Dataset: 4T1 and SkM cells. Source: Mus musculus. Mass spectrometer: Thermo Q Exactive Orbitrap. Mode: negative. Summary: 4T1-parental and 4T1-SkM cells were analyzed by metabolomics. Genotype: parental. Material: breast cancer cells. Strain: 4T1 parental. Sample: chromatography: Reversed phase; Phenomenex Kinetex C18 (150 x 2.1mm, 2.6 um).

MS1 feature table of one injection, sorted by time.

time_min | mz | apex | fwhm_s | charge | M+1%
3.87 | 299.044 | 2.6e4 | 9 | - | -
3.87 | 275.879 | 2.4e4 | 7 | - | -
3.87 | 125.899 | 2.2e4 | 4 | - | -
3.87 | 219.175 | 1.5e4 | 19 | - | -
3.87 | 114.979 | 1.0e4 | 7 | - | -
3.87 | 97.974 | 9.2e3 | 5 | - | -
3.87 | 269.249 | 7.3e3 | 7 | - | -
3.87 | 206.905 | 6.3e3 | 49 | - | -
3.87 | 352.857 | 7.1e4 | 7 | 1 | 30
3.87 | 274.872 | 6.8e4 | 8 | - | -
3.87 | 138.889 | 3.9e4 | 17 | - | -
3.87 | 197.894 | 3.9e4 | 13 | - | -
3.87 | 146.024 | 3.4e4 | 20 | - | -
3.87 | 273.883 | 2.3e4 | 14 | - | -
3.87 | 301.095 | 1.6e4 | 10 | - | -
3.87 | 266.900 | 1.5e4 | 14 | - | -
3.87 | 220.956 | 1.2e4 | 6 | - | -
3.87 | 208.934 | 1.1e4 | 10 | - | -
3.87 | 275.872 | 1.0e4 | 8 | - | -
3.87 | 312.856 | 9.8e3 | 11 | - | -
3.87 | 450.840 | 9.6e3 | 7 | - | -
3.87 | 223.125 | 6.7e3 | 12 | - | -
3.87 | 241.081 | 6.2e3 | 9 | - | -
3.87 | 276.932 | 5.7e3 | 4 | - | -
3.88 | 161.099 | 1.0e5 | 12 | - | -
3.88 | 241.074 | 3.5e4 | 14 | - | -
3.88 | 254.913 | 3.3e4 | 7 | - | -
3.88 | 223.118 | 2.9e4 | 17 | - | -
3.88 | 241.217 | 2.1e4 | 24 | - | -
3.88 | 252.924 | 2.0e4 | 8 | - | -
3.88 | 175.946 | 1.3e4 | 22 | - | -
3.88 | 430.833 | 1.2e4 | 5 | - | -
3.88 | 167.019 | 1.1e4 | 11 | - | -
3.88 | 237.098 | 1.1e4 | 9 | - | -
3.88 | 198.954 | 1.0e4 | 12 | - | -
3.88 | 225.185 | 9.5e3 | 4 | - | -
3.88 | 235.100 | 9.3e3 | 12 | - | -
3.88 | 280.910 | 8.7e3 | 12 | - | -
3.88 | 286.083 | 7.9e3 | 14 | - | -
3.88 | 112.954 | 7.3e3 | 24 | - | -
3.88 | 118.997 | 7.2e3 | 6 | - | -
3.88 | 340.884 | 6.8e3 | 10 | - | -
3.88 | 162.099 | 6.6e3 | 3 | - | -
3.88 | 256.846 | 6.2e3 | 3 | - | -
3.88 | 270.889 | 6.0e3 | 12 | - | -
3.88 | 239.860 | 6.0e3 | 9 | - | -
3.88 | 199.097 | 5.5e3 | 3 | - | -
3.88 | 334.260 | 5.3e3 | 5 | - | -
3.89 | 272.883 | 1.1e5 | 14 | - | -
3.89 | 192.911 | 7.2e4 | 25 | - | -
3.89 | 136.897 | 2.8e4 | 16 | - | -
3.89 | 213.186 | 2.1e4 | 10 | - | -
3.89 | 253.217 | 2.0e4 | 49 | - | -
3.89 | 276.895 | 1.2e4 | 4 | - | -
3.89 | 350.861 | 1.1e4 | 8 | - | -
3.89 | 166.983 | 1.0e4 | 10 | - | -
3.89 | 339.003 | 8.9e3 | 10 | - | -
3.89 | 309.856 | 8.2e3 | 10 | - | -
3.89 | 233.154 | 6.7e3 | 34 | - | -
3.89 | 150.055 | 6.3e3 | 14 | - | -
3.90 | 111.007 | 2.2e4 | 26 | - | -
3.90 | 254.900 | 2.0e4 | 12 | - | -
3.90 | 338.888 | 6.9e3 | 9 | - | -
3.90 | 162.103 | 8.5e3 | 9 | - | -
3.90 | 208.104 | 7.6e3 | 22 | - | -
3.90 | 187.133 | 6.1e3 | 5 | - | -
3.90 | 108.995 | 4.5e3 | 5 | - | -
3.91 | 84.950 | 7.8e3 | 20 | - | -
3.91 | 112.003 | 7.0e3 | 8 | - | -
3.91 | 173.045 | 5.9e3 | 4 | - | -
3.92 | 137.939 | 9.1e3 | 11 | - | -
3.92 | 94.924 | 8.8e3 | 4 | - | -
3.92 | 159.084 | 4.7e3 | 7 | - | -
3.93 | 169.833 | 2.5e4 | 5 | - | -
3.93 | 171.831 | 1.6e4 | 5 | - | -
3.93 | 161.913 | 1.6e4 | 23 | - | -
3.93 | 157.068 | 7.4e3 | 13 | - | -
3.93 | 290.945 | 5.9e3 | 9 | - | -
3.94 | 96.976 | 4.4e4 | 50 | - | -
3.94 | 234.819 | 3.3e4 | 9 | - | -
3.94 | 167.836 | 2.2e4 | 6 | - | -
3.94 | 125.899 | 1.9e4 | 4 | - | -
3.94 | 236.817 | 1.1e4 | 10 | - | -
3.94 | 286.086 | 1.1e4 | 8 | - | -
3.94 | 235.820 | 9.6e3 | 9 | - | -
3.94 | 287.080 | 9.2e3 | 13 | - | -
3.94 | 202.890 | 6.2e3 | 3 | - | -
3.94 | 125.023 | 5.7e3 | 27 | - | -
3.94 | 171.910 | 4.8e3 | 4 | - | -
3.96 | 390.829 | 4.5e3 | 4 | - | -
3.97 | 82.953 | 2.1e4 | 22 | - | -
3.97 | 143.914 | 1.1e4 | 10 | - | -
3.97 | 189.058 | 6.2e3 | 3 | - | -
3.97 | 136.942 | 1.4e4 | 7 | - | -
3.97 | 177.902 | 6.5e3 | 18 | - | -
3.97 | 276.932 | 3.7e3 | 7 | - | -
3.98 | 234.975 | 4.8e3 | 4 | - | -
3.99 | 213.025 | 6.3e3 | 11 | - | -
3.99 | 297.134 | 5.7e3 | 2 | - | -
3.99 | 521.983 | 4.6e3 | 8 | - | -
3.99 | 234.920 | 4.3e3 | 10 | - | -
3.99 | 176.071 | 4.1e3 | 12 | - | -
4.00 | 125.899 | 1.0e4 | 4 | - | -
4.00 | 343.140 | 8.3e3 | 5 | - | -
4.00 | 102.055 | 4.7e3 | 8 | - | -
4.00 | 176.894 | 8.7e3 | 24 | - | -
4.00 | 284.911 | 5.0e3 | 10 | - | -
4.00 | 119.923 | 4.3e3 | 9 | - | -
4.01 | 296.820 | 7.3e4 | 10 | 1 | 25
4.01 | 296.829 | 6.9e4 | 14 | - | -
4.01 | 261.025 | 7.0e3 | 20 | - | -
4.01 | 136.006 | 4.9e3 | 17 | - | -
4.01 | 181.009 | 3.9e3 | 4 | - | -
4.02 | 372.808 | 2.1e4 | 14 | 1 | 38
4.02 | 121.030 | 1.1e4 | 6 | - | -
4.02 | 209.102 | 5.4e3 | 21 | - | -
4.02 | 154.050 | 5.4e3 | 13 | - | -
4.02 | 83.012 | 3.4e3 | 3 | - | -
4.03 | 233.046 | 1.3e4 | 24 | - | -
4.03 | 145.051 | 1.1e4 | 3 | - | -
4.03 | 97.028 | 5.3e3 | 18 | - | -
4.03 | 229.011 | 4.6e3 | 5 | - | -
4.04 | 276.820 | 8.2e3 | 14 | - | -
4.04 | 293.837 | 1.3e4 | 14 | - | -
4.04 | 297.828 | 1.3e4 | 16 | - | -
4.04 | 394.756 | 7.2e3 | 11 | - | -
4.04 | 92.927 | 6.9e3 | 10 | - | -
4.04 | 185.092 | 5.1e3 | 8 | - | -
4.04 | 240.859 | 4.3e3 | 3 | - | -
4.04 | 391.021 | 4.1e3 | 5 | - | -
4.04 | 163.039 | 3.7e3 | 6 | - | -
4.04 | 138.909 | 3.2e3 | 2 | - | -
4.05 | 158.949 | 1.0e4 | 16 | - | -
4.05 | 170.081 | 5.4e3 | 12 | - | -
4.06 | 315.894 | 5.5e3 | 12 | - | -
4.06 | 153.055 | 3.9e3 | 4 | - | -
4.07 | 214.859 | 9.5e4 | 15 | - | -
4.07 | 218.852 | 5.2e4 | 15 | - | -
4.07 | 141.984 | 2.2e4 | 12 | - | -
4.07 | 199.097 | 4.1e3 | 3 | - | -
4.07 | 138.979 | 3.9e3 | 8 | - | -
4.08 | 292.837 | 7.4e4 | 15 | - | -
4.08 | 316.779 | 4.8e4 | 12 | 1 | 35
4.08 | 147.029 | 4.2e3 | 4 | - | -
4.09 | 122.974 | 1.1e4 | 45 | - | -
4.09 | 193.910 | 5.5e3 | 10 | - | -
4.09 | 169.122 | 4.1e3 | 4 | - | -
4.09 | 219.852 | 6.9e3 | 14 | - | -
4.09 | 166.890 | 3.1e3 | 2 | - | -
4.12 | 215.859 | 1.3e4 | 13 | - | -
4.13 | 136.050 | 5.1e4 | 5 | - | -
4.13 | 314.785 | 9.9e3 | 11 | - | -
4.13 | 141.988 | 6.0e3 | 31 | - | -
4.13 | 320.837 | 5.6e3 | 6 | - | -
4.13 | 112.998 | 4.6e3 | 12 | - | -
4.13 | 92.973 | 4.0e3 | 9 | - | -
4.13 | 219.858 | 3.9e3 | 9 | - | -
4.14 | 196.909 | 1.8e4 | 25 | - | -
4.14 | 199.850 | 1.3e4 | 14 | - | -
4.14 | 218.858 | 1.1e4 | 14 | - | -
4.14 | 129.017 | 6.4e3 | 14 | - | -
4.14 | 102.026 | 3.7e3 | 4 | - | -
4.14 | 163.889 | 3.6e3 | 11 | - | -
4.14 | 107.035 | 4.3e4 | 13 | - | -
4.14 | 133.051 | 1.6e4 | 18 | - | -
4.14 | 186.078 | 7.0e3 | 7 | - | -
4.14 | 240.859 | 4.1e3 | 5 | - | -
4.15 | 147.067 | 1.2e4 | 11 | - | -
4.15 | 219.030 | 8.6e3 | 40 | - | -
4.15 | 190.073 | 5.3e3 | 8 | - | -
4.15 | 164.082 | 4.9e3 | 11 | - | -
4.15 | 306.857 | 4.0e3 | 5 | - | -
4.15 | 111.044 | 3.4e3 | 3 | - | -
4.16 | 157.051 | 1.5e4 | 16 | - | -
4.16 | 131.035 | 1.4e4 | 8 | - | -
4.17 | 107.037 | 8.2e3 | 14 | - | -
4.17 | 142.040 | 5.1e3 | 11 | - | -
4.18 | 121.051 | 1.4e4 | 16 | - | -
4.18 | 201.957 | 5.1e3 | 8 | - | -
4.18 | 100.924 | 4.6e3 | 4 | - | -
4.18 | 192.926 | 4.5e3 | 5 | - | -
4.18 | 309.856 | 4.5e3 | 9 | - | -
4.18 | 211.133 | 4.0e3 | 9 | - | -
4.18 | 144.074 | 3.8e3 | 9 | - | -
4.18 | 391.021 | 3.5e3 | 4 | - | -
4.19 | 130.040 | 4.1e4 | 17 | - | -
4.19 | 338.795 | 3.1e4 | 9 | - | -
4.19 | 334.797 | 2.6e4 | 8 | - | -
4.19 | 144.056 | 7.2e3 | 10 | - | -
4.19 | 174.961 | 5.8e3 | 13 | - | -
4.19 | 142.061 | 5.5e3 | 17 | - | -
4.19 | 239.860 | 4.5e3 | 9 | - | -
4.19 | 96.027 | 4.3e3 | 8 | - | -
4.19 | 259.819 | 4.0e3 | 4 | - | -
4.19 | 121.059 | 3.9e3 | 6 | - | -
4.19 | 132.055 | 5.0e4 | 15 | 1 | 10
4.19 | 134.071 | 9.5e3 | 12 | - | -
4.19 | 146.071 | 8.3e3 | 13 | - | -
4.19 | 108.055 | 7.3e3 | 14 | - | -
4.19 | 200.903 | 6.3e3 | 34 | - | -
